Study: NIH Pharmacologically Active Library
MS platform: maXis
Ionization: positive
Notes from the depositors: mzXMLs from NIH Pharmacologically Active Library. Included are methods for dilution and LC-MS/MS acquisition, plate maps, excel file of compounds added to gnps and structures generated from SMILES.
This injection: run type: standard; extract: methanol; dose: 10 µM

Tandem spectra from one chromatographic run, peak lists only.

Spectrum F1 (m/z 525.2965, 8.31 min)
"ProductMz","RelativeIntensity"
"46.0358","48"
"133.0942","85"
"135.1133","50"
"143.0107","44"
"145.1273","55"
"149.1325","54"
"157.1117","46"
"198.1524","49"
"203.1908","47"
"212.0811","40"
"212.1478","57"
"217.2045","41"
"219.2244","41"
"236.9901","41"
"256.2724","42"
"341.3097","50"
"365.3212","50"
"426.3213","43"
"522.3128","100"
"522.4084","41"
"523.4063","63"
"523.4689","48"

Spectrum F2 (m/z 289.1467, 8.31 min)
"ProductMz","RelativeIntensity"
"118.9646","53"
"120.0812","42"
"127.9869","45"
"134.0581","55"
"150.9904","100"
"170.0903","53"
"182.8941","45"
"185.1161","33"
"212.1101","31"
"229.1628","46"
"233.9937","38"
"241.1106","46"
"255.1234","19"
"258.7605","12"
"262.1703","38"
"267.0445","46"
"272.1065","43"
"273.1187","41"
"273.1516","35"
"273.2009","33"
"287.1322","42"
"287.1828","51"

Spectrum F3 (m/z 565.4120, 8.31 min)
"ProductMz","RelativeIntensity"
"90.9735","11"
"109.0985","11"
"110.1112","12"
"122.0915","19"
"155.0702","11"
"165.0917","15"
"273.1910","11"
"282.2693","11"
"305.3168","11"
"307.1140","11"
"364.1797","12"
"368.1990","13"
"389.2529","11"
"397.3010","12"
"419.2616","14"
"508.3067","16"
"517.3619","12"
"525.3107","39"
"526.3150","17"
"527.4152","12"
"563.3729","100"
"563.4980","11"

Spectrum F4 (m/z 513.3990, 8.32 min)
"ProductMz","RelativeIntensity"
"70.0426","51"
"114.0877","53"
"122.0959","77"
"156.0433","62"
"179.9799","49"
"217.2045","68"
"219.0358","52"
"227.1801","58"
"233.8050","51"
"239.1213","48"
"272.0802","49"
"281.1002","74"
"293.0102","51"
"318.7879","100"
"319.2230","52"
"343.3241","62"
"381.8042","51"
"389.2568","51"
"391.3291","55"
"493.8051","52"
"511.3985","49"
"511.4330","91"

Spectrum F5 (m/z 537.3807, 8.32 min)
"ProductMz","RelativeIntensity"
"109.1068","71"
"161.0252","67"
"162.0852","68"
"167.0565","93"
"177.1591","65"
"184.8941","93"
"207.0332","63"
"221.0761","65"
"232.1978","64"
"236.2338","59"
"282.0505","63"
"298.1533","64"
"299.0628","99"
"308.8045","71"
"370.2260","71"
"415.8087","73"
"480.7258","67"
"492.2672","61"
"518.3221","68"
"533.8479","100"
"535.3019","60"
"535.3942","91"

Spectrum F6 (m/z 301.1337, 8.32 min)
"ProductMz","RelativeIntensity"
"68.0480","43"
"91.0544","48"
"106.0618","46"
"130.0396","46"
"158.0537","48"
"170.0929","48"
"171.9827","46"
"184.1070","61"
"185.1216","100"
"192.8896","48"
"196.0705","53"
"198.1303","48"
"200.1016","41"
"203.0347","50"
"212.2379","79"
"226.1683","48"
"254.1198","49"
"258.2229","48"
"282.1623","52"
"283.1863","41"
"299.2222","53"
"299.2541","45"

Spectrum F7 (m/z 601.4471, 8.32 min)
"ProductMz","RelativeIntensity"
"73.0357","51"
"90.9754","46"
"173.1593","41"
"193.1219","42"
"201.1023","55"
"223.0366","39"
"226.9438","42"
"233.0448","41"
"307.9936","44"
"331.2400","47"
"355.3019","47"
"357.7297","45"
"503.4272","40"
"552.6588","49"
"553.0566","42"
"564.8015","44"
"574.3349","40"
"598.4031","56"
"599.3246","52"
"599.3676","51"
"599.3990","50"
"599.5157","100"

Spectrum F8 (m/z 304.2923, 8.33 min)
"ProductMz","RelativeIntensity"
"91.0527","40"
"91.0780","15"
"92.0551","19"
"101.8852","14"
"106.0618","16"
"120.0896","17"
"130.0600","17"
"145.0530","18"
"169.0846","18"
"197.1226","16"
"203.0290","14"
"212.2360","100"
"213.1462","17"
"213.2389","42"
"221.1115","19"
"262.1235","14"
"266.1930","17"
"275.1620","16"
"283.0758","14"
"286.2222","16"
"292.2577","15"
"302.2863","16"

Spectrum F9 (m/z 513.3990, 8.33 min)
"ProductMz","RelativeIntensity"
"61.0449","73"
"95.0874","81"
"107.0912","86"
"123.1295","98"
"136.1193","95"
"149.1033","82"
"163.0724","90"
"189.1691","73"
"194.1993","100"
"201.1616","82"
"241.0457","86"
"243.2260","79"
"251.8088","76"
"283.2399","84"
"318.8012","81"
"321.1640","73"
"332.2906","77"
"341.3207","74"
"363.7870","73"
"511.3976","81"
"511.4678","86"
"511.8263","81"

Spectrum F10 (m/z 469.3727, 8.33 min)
"ProductMz","RelativeIntensity"
"95.0796","71"
"105.0700","77"
"119.0819","67"
"122.0937","54"
"129.9829","57"
"149.0790","57"
"173.0728","70"
"190.8714","57"
"192.2184","100"
"198.1047","59"
"202.8504","74"
"203.1453","65"
"226.1446","61"
"273.1877","64"
"363.1938","57"
"373.1960","57"
"398.3331","58"
"410.2226","68"
"424.1172","64"
"438.2890","75"
"452.3423","62"
"456.4450","59"

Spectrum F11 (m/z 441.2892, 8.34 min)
"ProductMz","RelativeIntensity"
"111.1118","69"
"117.0683","59"
"137.1406","64"
"158.0537","70"
"163.1156","67"
"170.0773","66"
"184.0291","80"
"190.0803","77"
"197.1114","57"
"199.1482","73"
"199.9720","67"
"225.0176","59"
"258.1493","59"
"266.1346","56"
"273.2074","60"
"343.3293","71"
"353.6710","81"
"356.1728","57"
"438.3598","70"
"438.4048","60"
"439.2883","100"
"439.3412","61"

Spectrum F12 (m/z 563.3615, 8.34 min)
"ProductMz","RelativeIntensity"
"111.1160","35"
"158.9533","37"
"209.9358","32"
"225.0714","37"
"255.1647","33"
"306.1485","37"
"309.1894","32"
"316.3029","39"
"327.3500","38"
"332.3384","33"
"387.2253","34"
"395.7077","37"
"403.0224","33"
"417.4500","32"
"429.8875","33"
"464.7147","35"
"487.0084","43"
"498.4601","35"
"521.3809","45"
"543.4700","34"
"561.3526","63"
"561.3977","100"

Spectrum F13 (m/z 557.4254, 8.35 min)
"ProductMz","RelativeIntensity"
"61.0122","66"
"133.0965","75"
"135.1216","100"
"137.1057","53"
"145.0985","71"
"161.1324","72"
"184.8887","59"
"217.2012","56"
"227.0404","71"
"228.1785","56"
"245.1264","60"
"294.2106","62"
"331.1530","65"
"334.1733","54"
"353.1554","57"
"366.3413","72"
"503.4986","59"
"507.5216","59"
"519.3420","81"
"539.5794","69"
"554.3829","59"
"555.4493","76"

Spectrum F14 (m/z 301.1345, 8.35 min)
"ProductMz","RelativeIntensity"
"91.0560","32"
"146.0904","39"
"170.0929","37"
"183.1634","42"
"184.1074","35"
"184.9699","40"
"187.1663","48"
"193.9913","45"
"194.0912","32"
"198.1285","32"
"210.1002","33"
"212.0985","41"
"212.2392","100"
"220.1802","38"
"230.1430","37"
"232.2069","34"
"255.1552","36"
"255.1901","32"
"269.1040","31"
"287.1254","48"
"299.2013","66"
"299.2506","44"

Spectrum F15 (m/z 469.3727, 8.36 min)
"ProductMz","RelativeIntensity"
"104.9762","82"
"105.0700","80"
"106.0659","93"
"123.1229","82"
"137.1290","76"
"147.1171","87"
"149.1318","80"
"165.1633","78"
"186.0826","73"
"186.1439","96"
"255.1457","96"
"285.8318","100"
"288.2902","71"
"290.1824","75"
"301.2786","80"
"305.1464","78"
"326.2742","80"
"370.2068","87"
"428.3744","87"
"429.3265","75"
"454.4190","69"
"467.3203","89"

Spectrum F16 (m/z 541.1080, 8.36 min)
"ProductMz","RelativeIntensity"
"103.0376","51"
"109.1006","58"
"147.0664","64"
"149.0450","49"
"159.1114","51"
"173.0938","49"
"173.1252","50"
"204.1452","61"
"221.0820","52"
"227.9531","50"
"252.2829","51"
"271.1585","53"
"284.0579","53"
"389.3315","52"
"396.3138","54"
"473.0889","53"
"484.3372","52"
"537.3972","57"
"538.3874","78"
"539.2790","54"
"539.3271","100"
"539.4612","59"

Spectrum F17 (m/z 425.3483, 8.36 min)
"ProductMz","RelativeIntensity"
"61.0838","22"
"110.0632","22"
"129.9602","19"
"136.0775","21"
"161.1313","19"
"174.0982","21"
"197.1338","19"
"201.1644","20"
"210.1176","19"
"243.1019","20"
"281.2169","22"
"309.1894","22"
"328.3447","20"
"335.0763","19"
"337.2659","19"
"338.2206","23"
"353.2115","20"
"365.2755","30"
"407.2939","38"
"408.2738","21"
"411.3481","23"
"423.3253","100"

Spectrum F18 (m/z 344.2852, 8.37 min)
"ProductMz","RelativeIntensity"
"87.9297","30"
"100.8772","26"
"105.0292","26"
"171.0938","31"
"174.0903","34"
"188.1070","29"
"202.1225","28"
"207.9909","26"
"216.1469","29"
"226.1656","36"
"230.1568","28"
"231.1610","51"
"245.1825","41"
"256.2023","26"
"259.1833","41"
"261.8207","26"
"270.1368","27"
"283.2768","31"
"290.9492","44"
"326.2275","29"
"328.2616","100"
"329.2688","39"

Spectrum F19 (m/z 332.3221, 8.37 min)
"ProductMz","RelativeIntensity"
"63.9494","27"
"91.0532","31"
"113.9963","24"
"145.0099","24"
"147.1026","26"
"150.0917","22"
"156.0831","36"
"158.1037","20"
"159.0888","34"
"161.0934","31"
"172.1106","30"
"202.1537","15"
"206.1921","28"
"212.1043","14"
"230.1068","28"
"240.2681","100"
"241.2713","43"
"242.1037","9"
"261.1094","26"
"271.1781","30"
"290.1485","26"
"323.7302","3"

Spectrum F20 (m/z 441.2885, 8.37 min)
"ProductMz","RelativeIntensity"
"91.0343","88"
"105.0691","78"
"109.1006","86"
"147.1315","63"
"151.1445","68"
"168.9863","80"
"174.0247","71"
"175.0186","71"
"184.0669","77"
"201.1023","68"
"215.0714","69"
"216.8937","69"
"228.1815","80"
"259.1577","77"
"286.2122","69"
"323.1503","69"
"353.3088","71"
"353.6681","66"
"383.2602","91"
"431.2299","78"
"436.3203","71"
"439.3154","100"

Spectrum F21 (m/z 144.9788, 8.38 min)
"ProductMz","RelativeIntensity"
"53.0489","36"
"71.0305","28"
"103.9552","76"
"104.0462","29"
"105.9530","39"
"106.1438","4"
"117.0554","27"
"120.0787","38"
"121.9664","100"
"123.9654","29"
"131.0607","38"
"131.9527","38"
"131.9674","48"
"132.0652","40"
"133.9543","37"
"140.0531","33"

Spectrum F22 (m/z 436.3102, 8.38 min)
"ProductMz","RelativeIntensity"
"295.2356","9"
"324.1913","9"
"333.3914","8"
"337.2009","15"
"350.2147","12"
"351.2182","18"
"352.2275","29"
"364.2244","11"
"378.2472","15"
"379.2318","9"
"380.2574","100"
"381.2520","30"
"383.2047","12"
"404.2551","10"
"404.3050","12"
"406.1730","8"
"406.2661","43"
"407.2689","16"
"420.2877","46"
"421.2927","23"
"422.2994","10"
"423.2935","9"

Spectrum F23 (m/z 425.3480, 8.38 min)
"ProductMz","RelativeIntensity"
"202.1451","5"
"217.1956","5"
"262.1749","5"
"263.0749","5"
"267.8647","5"
"335.2365","5"
"351.2318","5"
"352.2367","6"
"365.2442","7"
"375.2250","8"
"377.2660","5"
"391.2592","15"
"392.2602","6"
"393.2788","10"
"394.2704","7"
"402.4271","6"
"407.2922","25"
"408.2929","19"
"409.3010","6"
"420.8156","5"
"423.1748","7"
"423.3225","100"

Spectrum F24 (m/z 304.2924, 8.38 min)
"ProductMz","RelativeIntensity"
"91.0548","24"
"107.0727","21"
"113.0546","32"
"117.0683","20"
"147.0784","19"
"170.1032","29"
"198.2195","31"
"211.2442","25"
"212.2354","100"
"213.2405","36"
"217.0959","27"
"220.1683","20"
"222.1307","26"
"234.1215","20"
"240.7583","27"
"259.1094","20"
"259.2088","20"
"275.1650","25"
"286.1514","21"
"286.2154","25"
"302.2485","21"
"304.2966","35"

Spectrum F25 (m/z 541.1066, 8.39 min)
"ProductMz","RelativeIntensity"
"121.0994","62"
"123.0942","60"
"151.0099","82"
"161.1338","77"
"184.8940","67"
"197.9814","60"
"217.7973","60"
"218.1941","58"
"261.1575","71"
"265.0121","68"
"301.0617","60"
"457.3468","59"
"488.3093","74"
"490.0833","62"
"493.5970","74"
"500.4699","63"
"517.2574","64"
"538.2836","66"
"539.4155","100"
"539.4680","67"
"539.4904","59"
"539.5422","93"

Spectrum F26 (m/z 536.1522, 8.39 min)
"ProductMz","RelativeIntensity"
"60.9998","28"
"129.9904","33"
"147.0649","36"
"150.0404","27"
"207.0316","25"
"265.0217","67"
"267.0000","38"
"276.0969","23"
"281.0511","80"
"281.1067","24"
"282.0490","43"
"283.0204","23"
"283.0442","27"
"299.0652","100"
"300.0574","58"
"326.9517","39"
"344.9772","38"
"430.2878","24"
"447.8745","27"
"493.2875","27"
"533.3506","36"
"533.4663","29"

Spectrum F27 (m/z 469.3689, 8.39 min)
"ProductMz","RelativeIntensity"
"92.8626","82"
"93.0641","87"
"95.0834","82"
"149.0789","88"
"213.1113","82"
"217.0959","77"
"223.1494","78"
"231.1767","77"
"251.1270","68"
"261.8946","92"
"273.2665","80"
"302.8524","75"
"313.2483","77"
"333.1988","92"
"350.2177","70"
"354.0385","95"
"371.1877","87"
"411.3076","70"
"447.3018","73"
"467.3133","100"
"467.3277","85"
"467.4096","82"

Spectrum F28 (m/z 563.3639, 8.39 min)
"ProductMz","RelativeIntensity"
"111.0384","11"
"113.0906","9"
"117.0683","9"
"131.0903","9"
"135.1133","9"
"143.0106","11"
"147.0977","9"
"150.1282","9"
"155.0924","9"
"159.1264","11"
"181.2316","10"
"249.1187","12"
"282.2867","11"
"289.0171","11"
"310.3067","16"
"323.2431","10"
"348.3764","13"
"362.1816","10"
"508.4186","10"
"561.3909","29"
"561.5261","9"
"563.3701","100"

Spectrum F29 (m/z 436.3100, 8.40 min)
"ProductMz","RelativeIntensity"
"324.1930","12"
"337.2017","10"
"350.2024","7"
"351.2172","26"
"352.2225","10"
"364.2263","22"
"365.2324","14"
"378.2352","5"
"379.2424","6"
"380.2576","100"
"381.2598","31"
"382.2661","6"
"383.2029","4"
"397.2250","4"
"404.2919","5"
"405.2715","4"
"406.2719","30"
"407.2733","7"
"411.2379","6"
"420.2880","59"
"421.2934","41"
"422.2947","15"

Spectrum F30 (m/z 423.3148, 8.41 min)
"ProductMz","RelativeIntensity"
"133.0734","10"
"133.1033","11"
"198.1213","9"
"251.1867","10"
"262.9294","8"
"268.1707","8"
"278.1377","8"
"349.7669","8"
"353.1737","9"
"365.2404","15"
"371.2718","9"
"377.2415","18"
"377.3018","9"
"378.2430","8"
"391.2609","28"
"391.8800","9"
"392.2687","13"
"393.2779","33"
"394.2859","12"
"407.2903","100"
"408.2947","67"
"409.3020","14"
